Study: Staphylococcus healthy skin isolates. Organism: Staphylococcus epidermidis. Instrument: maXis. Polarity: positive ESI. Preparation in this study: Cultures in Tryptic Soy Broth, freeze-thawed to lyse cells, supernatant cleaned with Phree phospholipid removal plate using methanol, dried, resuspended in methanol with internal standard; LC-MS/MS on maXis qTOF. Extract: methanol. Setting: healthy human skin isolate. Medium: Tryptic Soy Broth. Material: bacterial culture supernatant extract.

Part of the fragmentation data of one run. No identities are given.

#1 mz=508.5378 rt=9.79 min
249.108; 5% / 251.014; 4% / 254.201; 4% / 254.277; 6% / 256.259; 4% / 257.273; 5% / 271.271; 7% / 274.135; 4% / 281.295; 3% / 282.279; 10% / 283.274; 6% / 285.281; 8% / 329.012; 4% / 348.146; 4% / 349.223; 7% / 367.891; 5% / 382.219; 4% / 386.954; 4% / 434.075; 4% / 489.045; 4% / 505.327; 5% / 508.542; 100%

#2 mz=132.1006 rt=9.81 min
86.096; 23% / 121.965; 22% / 122.945; 6% / 132.098; 100%

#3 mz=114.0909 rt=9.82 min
96.083; 16% / 114.090; 100%

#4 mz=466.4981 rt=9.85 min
123.063; 10% / 129.058; 8% / 197.128; 9% / 213.012; 6% / 214.220; 11% / 224.008; 7% / 242.251; 42% / 256.271; 7% / 265.165; 10% / 277.141; 7% / 285.068; 5% / 342.348; 12% / 379.295; 5% / 409.259; 12% / 419.125; 5% / 464.136; 8% / 464.199; 14% / 466.500; 100%

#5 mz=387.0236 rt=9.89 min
179.113; 47% / 190.902; 100% / 219.100; 47% / 233.081; 40% / 283.164; 58% / 327.289; 46% / 331.809; 36% / 339.349; 38% / 365.019; 51% / 385.244; 26% / 385.301; 41%

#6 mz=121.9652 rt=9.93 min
85.960; 1% / 94.053; 2% / 103.955; 11% / 104.135; 1% / 121.966; 100%

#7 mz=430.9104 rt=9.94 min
80.947; 12% / 90.978; 14% / 158.963; 22% / 226.900; 8% / 226.950; 100% / 228.056; 11% / 237.085; 7% / 238.924; 16% / 268.033; 6% / 294.082; 8% / 294.927; 8% / 296.843; 6% / 309.083; 4% / 311.061; 11% / 327.834; 7% / 350.117; 4% / 362.924; 35% / 373.148; 10% / 373.176; 6% / 392.131; 10% / 410.824; 6% / 429.144; 8%

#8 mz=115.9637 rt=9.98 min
90.945; 6% / 92.905; 4% / 92.941; 8% / 95.944; 3% / 105.934; 4% / 107.934; 4% / 115.964; 100%
